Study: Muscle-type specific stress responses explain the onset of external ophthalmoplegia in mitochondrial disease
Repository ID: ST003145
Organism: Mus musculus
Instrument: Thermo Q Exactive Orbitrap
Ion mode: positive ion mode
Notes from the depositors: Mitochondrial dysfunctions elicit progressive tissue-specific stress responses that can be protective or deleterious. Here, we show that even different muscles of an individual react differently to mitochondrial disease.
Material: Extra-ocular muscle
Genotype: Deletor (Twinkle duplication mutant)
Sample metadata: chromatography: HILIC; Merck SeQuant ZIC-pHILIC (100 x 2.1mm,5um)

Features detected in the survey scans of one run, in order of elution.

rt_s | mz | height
430 | 172.061 | 1.6e5
430 | 391.284 | 1.3e5
430 | 211.133 | 1.2e5
433 | 343.189 | 2.3e5
433 | 313.176 | 1.5e5
434 | 59.073 | 8.1e5
434 | 183.102 | 2.6e5
434 | 331.002 | 1.9e5
434 | 144.065 | 1.4e5
434 | 59.049 | 1.1e5
435 | 174.112 | 2.4e5
436 | 209.092 | 2.9e5
437 | 120.102 | 1.1e6
437 | 204.153 | 8.0e5
437 | 100.112 | 3.9e5
438 | 204.103 | 9.7e5
438 | 102.091 | 9.3e5
438 | 204.205 | 7.5e5
438 | 240.143 | 2.4e5
438 | 222.112 | 2.2e5
438 | 170.117 | 1.6e5
440 | 156.138 | 1.6e6
441 | 204.106 | 1.6e6
441 | 204.094 | 1.2e6
441 | 204.150 | 8.9e5
441 | 207.130 | 8.3e5
441 | 60.081 | 5.5e5
441 | 319.115 | 3.6e5
441 | 104.107 | 3.5e5
441 | 162.112 | 2.5e5
442 | 204.355 | 3.8e5
442 | 60.080 | 2.1e5
442 | 60.045 | 2.0e5
443 | 145.050 | 1.2e6
443 | 145.105 | 2.6e5
443 | 58.064 | 1.9e5
444 | 128.070 | 6.9e5
444 | 205.116 | 6.7e5
444 | 203.813 | 5.8e5
445 | 123.040 | 1.9e5
447 | 100.112 | 6.3e5
447 | 203.890 | 3.6e5
447 | 178.108 | 2.7e5
447 | 59.069 | 1.4e5
448 | 204.045 | 1.6e6
448 | 204.432 | 5.4e5
448 | 136.097 | 3.2e5
448 | 91.667 | 1.9e5
449 | 204.198 | 7.1e5
449 | 137.038 | 3.8e5
449 | 204.168 | 3.2e5
449 | 186.113 | 2.4e5
449 | 60.058 | 2.1e5
449 | 139.018 | 2.1e5
450 | 575.124 | 3.6e5
450 | 198.185 | 3.3e5
450 | 559.150 | 3.1e5
451 | 184.064 | 6.2e5
451 | 60.081 | 3.6e5
451 | 134.106 | 2.4e5
452 | 84.081 | 3.1e5
452 | 373.155 | 2.7e5
454 | 119.083 | 1.1e6
454 | 163.133 | 5.6e5
454 | 101.060 | 2.8e5
454 | 59.684 | 1.8e5
455 | 398.167 | 3.4e5
455 | 112.051 | 2.1e5
456 | 118.080 | 9.2e5
456 | 118.052 | 7.0e5
456 | 118.075 | 4.9e5
456 | 321.202 | 4.6e5
456 | 118.095 | 4.4e5
456 | 204.096 | 3.9e5
456 | 133.099 | 2.1e5
457 | 119.083 | 1.3e6
457 | 395.153 | 1.2e6
457 | 118.099 | 4.3e5
457 | 173.129 | 2.0e5
457 | 57.034 | 1.4e5
458 | 137.051 | 1.1e6
458 | 132.097 | 4.5e5
458 | 204.200 | 3.2e5
458 | 205.143 | 3.0e5
458 | 137.029 | 2.2e5
459 | 235.165 | 9.6e5
459 | 270.085 | 7.3e5
459 | 480.175 | 4.1e5
459 | 59.684 | 3.5e5
459 | 166.096 | 3.3e5
459 | 328.144 | 2.2e5
459 | 204.155 | 1.6e5
461 | 174.149 | 3.3e5
461 | 129.054 | 1.8e5
462 | 144.138 | 1.3e6
462 | 119.035 | 7.9e5
462 | 332.164 | 7.7e5
462 | 72.081 | 7.5e5
462 | 291.070 | 6.4e5
462 | 118.096 | 2.9e5
462 | 177.143 | 2.4e5
462 | 216.196 | 2.0e5
462 | 133.049 | 1.9e5
462 | 67.271 | 1.4e5
463 | 314.146 | 4.5e5
463 | 178.072 | 3.1e5
463 | 73.065 | 2.6e5
463 | 269.069 | 2.4e5
463 | 203.049 | 2.3e5
463 | 151.056 | 1.9e5
464 | 418.139 | 1.8e6
464 | 271.093 | 8.3e5
464 | 269.076 | 4.2e5
464 | 59.684 | 3.4e5
464 | 137.088 | 3.3e5
464 | 102.055 | 3.0e5
465 | 137.042 | 1.9e6
465 | 327.141 | 1.8e6
465 | 165.076 | 5.9e5
465 | 137.053 | 4.7e5
465 | 124.087 | 3.0e5
465 | 151.058 | 2.5e5
465 | 160.062 | 2.3e5
465 | 147.065 | 1.9e5
465 | 239.149 | 1.8e5
465 | 201.123 | 1.5e5
465 | 69.070 | 1.4e5
466 | 372.151 | 1.6e6
466 | 146.081 | 6.1e5
466 | 139.046 | 4.7e5
466 | 104.107 | 3.3e5
466 | 310.176 | 1.3e5
466 | 118.068 | 1.1e5
467 | 152.054 | 1.3e6
467 | 61.011 | 2.9e5
467 | 439.193 | 1.4e5
469 | 135.028 | 6.6e5
469 | 419.142 | 3.5e5
469 | 148.043 | 3.1e5
469 | 119.016 | 3.0e5
469 | 136.043 | 3.0e5
469 | 166.107 | 2.2e5
469 | 204.107 | 2.0e5
469 | 331.002 | 1.7e5
469 | 137.004 | 1.6e5
469 | 213.112 | 1.5e5
469 | 158.064 | 1.5e5
470 | 213.123 | 4.4e5
470 | 205.121 | 3.0e5
470 | 150.065 | 2.2e5
470 | 407.130 | 2.1e5
470 | 114.091 | 2.0e5
470 | 162.076 | 1.9e5
470 | 143.107 | 1.3e5
471 | 114.066 | 1.3e6
471 | 146.118 | 3.2e5
471 | 160.097 | 2.7e5
471 | 140.143 | 2.2e5
472 | 268.104 | 9.1e5
472 | 121.040 | 6.6e5
472 | 248.160 | 5.2e5
472 | 140.047 | 3.9e5
472 | 139.045 | 3.5e5
472 | 166.086 | 3.1e5
472 | 101.060 | 2.7e5
472 | 228.098 | 2.6e5
472 | 131.090 | 2.0e5
472 | 166.053 | 1.5e5
472 | 93.045 | 1.4e5
472 | 95.060 | 1.4e5
472 | 67.029 | 1.2e5
472 | 176.092 | 1.1e5
472 | 248.252 | 1.1e5
472 | 118.122 | 1.0e5
472 | 62.060 | 9.0e4
473 | 350.103 | 1.0e6
473 | 248.136 | 5.3e5
473 | 85.028 | 5.2e5
473 | 469.133 | 5.0e5
473 | 339.095 | 3.2e5
473 | 248.166 | 2.2e5
473 | 232.118 | 1.7e5
473 | 166.144 | 8.6e4
474 | 332.147 | 5.0e5
474 | 172.116 | 3.3e5
474 | 119.070 | 3.2e5
474 | 60.058 | 3.0e5
474 | 167.107 | 1.9e5
474 | 71.049 | 1.5e5
474 | 83.049 | 1.1e5
474 | 137.089 | 1.0e5
474 | 202.217 | 9.3e4
474 | 82.989 | 9.2e4
476 | 146.980 | 3.6e5
476 | 212.104 | 3.2e5
476 | 249.147 | 3.0e5
476 | 105.074 | 2.3e5
476 | 183.102 | 2.1e5
476 | 218.211 | 2.0e5
476 | 87.044 | 1.3e5
476 | 147.076 | 1.3e5
476 | 342.202 | 1.1e5
476 | 62.036 | 1.1e5
476 | 142.123 | 9.7e4
477 | 304.116 | 7.2e5
477 | 401.097 | 5.1e5
477 | 223.034 | 3.7e5
477 | 218.079 | 3.1e5
477 | 89.060 | 9.4e4
477 | 118.100 | 7.7e4
478 | 144.982 | 7.5e5
478 | 194.048 | 2.9e5
478 | 491.114 | 1.3e5
478 | 714.467 | 1.3e5
478 | 279.159 | 1.1e5
478 | 165.031 | 1.1e5
478 | 391.284 | 1.1e5
479 | 239.139 | 1.6e6
479 | 239.008 | 2.3e5
479 | 119.083 | 2.1e5
479 | 304.300 | 1.3e5
479 | 229.166 | 1.2e5
479 | 423.079 | 1.1e5
479 | 214.180 | 8.2e4
480 | 146.060 | 3.9e5
480 | 136.062 | 2.9e5
480 | 133.072 | 1.7e5
480 | 215.128 | 1.4e5
480 | 141.113 | 1.2e5
480 | 182.048 | 1.1e5
481 | 405.142 | 5.2e5
481 | 261.145 | 3.1e5
481 | 158.081 | 1.3e5
481 | 142.086 | 1.2e5
481 | 158.118 | 1.1e5
481 | 264.124 | 1.0e5
481 | 146.027 | 8.8e4
481 | 195.102 | 7.8e4
483 | 190.107 | 2.0e6
483 | 123.040 | 2.4e5
483 | 214.099 | 2.2e5
483 | 193.134 | 2.0e5
483 | 212.118 | 1.7e5
483 | 199.064 | 1.5e5
483 | 257.124 | 1.5e5
483 | 202.107 | 1.1e5
483 | 199.181 | 1.0e5
483 | 158.045 | 8.8e4
484 | 195.088 | 2.3e5
484 | 186.113 | 1.4e5
485 | 143.073 | 1.4e5
485 | 142.065 | 1.1e5
486 | 430.157 | 1.5e6
486 | 307.044 | 1.5e6
486 | 175.189 | 1.1e6
486 | 146.060 | 8.5e5
486 | 132.081 | 1.7e5
486 | 409.187 | 1.7e5
486 | 641.243 | 1.1e5
486 | 173.081 | 8.6e4
486 | 239.128 | 7.7e4
487 | 144.081 | 6.4e5
487 | 159.092 | 4.6e5
487 | 416.185 | 3.5e5
487 | 160.076 | 1.5e5
487 | 309.042 | 1.3e5
487 | 390.133 | 1.1e5
487 | 235.154 | 8.8e4
488 | 170.060 | 5.7e5
488 | 284.134 | 1.9e5
488 | 118.065 | 1.5e5
488 | 156.175 | 1.2e5
488 | 227.114 | 1.1e5
488 | 248.095 | 9.1e4
488 | 292.073 | 8.3e4
490 | 175.071 | 2.3e5
490 | 212.085 | 2.1e5
490 | 102.128 | 1.7e5
490 | 205.087 | 1.0e5
490 | 130.065 | 9.6e4
491 | 240.142 | 2.4e5
491 | 177.087 | 2.2e5
491 | 295.129 | 1.8e5
491 | 215.094 | 1.4e5
491 | 243.053 | 1.0e5
491 | 172.037 | 1.0e5
491 | 174.113 | 1.0e5
491 | 98.984 | 9.2e4
492 | 153.041 | 5.4e5
493 | 155.010 | 4.5e5
493 | 275.160 | 4.5e5
493 | 60.058 | 3.6e5
493 | 408.209 | 9.2e4
494 | 315.158 | 4.5e5
494 | 127.050 | 2.8e5
494 | 205.118 | 2.1e5
494 | 338.342 | 1.8e5
494 | 286.114 | 1.3e5
494 | 238.074 | 1.1e5
494 | 212.109 | 7.8e4
496 | 123.055 | 1.3e6
496 | 61.040 | 7.5e5
496 | 173.092 | 6.6e5
496 | 234.077 | 6.0e5
496 | 198.043 | 5.9e5
496 | 631.122 | 1.9e5
496 | 246.095 | 1.8e5
496 | 188.092 | 1.4e5
496 | 104.107 | 1.4e5
496 | 206.139 | 1.2e5
496 | 262.069 | 8.5e4
496 | 252.048 | 8.0e4
497 | 224.113 | 1.3e6
498 | 112.050 | 1.1e6
498 | 292.175 | 1.7e5
498 | 130.061 | 1.4e5
499 | 250.051 | 9.3e5
499 | 245.161 | 1.5e5
499 | 236.149 | 1.2e5
499 | 423.183 | 8.7e4
500 | 512.174 | 5.0e5
500 | 191.111 | 1.6e5
500 | 124.059 | 8.6e4
500 | 208.133 | 7.9e4
501 | 188.038 | 9.9e4
503 | 178.107 | 2.8e5
503 | 220.118 | 2.5e5
503 | 218.114 | 2.2e5
504 | 236.164 | 3.6e5
504 | 229.166 | 1.1e5
505 | 266.075 | 6.6e5
505 | 222.113 | 3.8e5
506 | 282.049 | 8.0e5
506 | 188.128 | 3.3e5
506 | 302.146 | 1.4e5
506 | 245.090 | 9.8e4
506 | 477.162 | 7.8e4
507 | 455.181 | 5.7e5
507 | 212.087 | 2.0e5
507 | 184.170 | 1.6e5
507 | 204.134 | 1.3e5
507 | 153.091 | 7.8e4
508 | 148.097 | 1.4e6
508 | 174.149 | 6.1e5
508 | 129.102 | 3.5e5
510 | 139.073 | 1.5e5
510 | 74.024 | 1.2e5
511 | 58.065 | 1.2e6
511 | 168.033 | 2.6e5
511 | 186.076 | 1.4e5
511 | 189.087 | 1.3e5
512 | 222.097 | 2.4e5
512 | 476.226 | 1.0e5
512 | 104.067 | 8.1e4
513 | 59.065 | 1.5e5
513 | 149.100 | 8.8e4
513 | 260.053 | 8.4e4
514 | 265.138 | 3.2e5
514 | 244.129 | 3.0e5
514 | 367.143 | 2.2e5
514 | 267.059 | 1.5e5
514 | 258.109 | 1.4e5
514 | 113.035 | 7.9e4
515 | 204.087 | 4.0e5
515 | 203.139 | 2.0e5
515 | 147.076 | 1.4e5
517 | 164.074 | 6.8e5
517 | 194.118 | 6.1e5
517 | 203.103 | 3.3e5
517 | 134.081 | 2.4e5
517 | 212.106 | 2.1e5
517 | 212.104 | 1.9e5
517 | 196.080 | 1.3e5
517 | 207.098 | 1.1e5
517 | 248.124 | 8.9e4
517 | 204.098 | 8.3e4
517 | 158.096 | 8.1e4
518 | 356.218 | 2.5e5
518 | 212.085 | 2.1e5
518 | 168.069 | 1.6e5
518 | 244.080 | 1.2e5
518 | 118.093 | 1.2e5
518 | 358.143 | 1.1e5
518 | 59.049 | 1.0e5
519 | 147.047 | 4.6e5
519 | 59.059 | 3.5e5
519 | 119.083 | 2.8e5
520 | 140.143 | 1.0e6
520 | 329.174 | 2.7e5
520 | 186.043 | 8.9e4
521 | 86.060 | 5.4e5
521 | 112.087 | 4.8e5
521 | 159.113 | 2.5e5
521 | 55.055 | 1.5e5
521 | 354.238 | 1.2e5
521 | 298.123 | 1.0e5
521 | 188.103 | 1.0e5
521 | 314.138 | 9.9e4
521 | 206.154 | 8.9e4
521 | 235.165 | 7.7e4
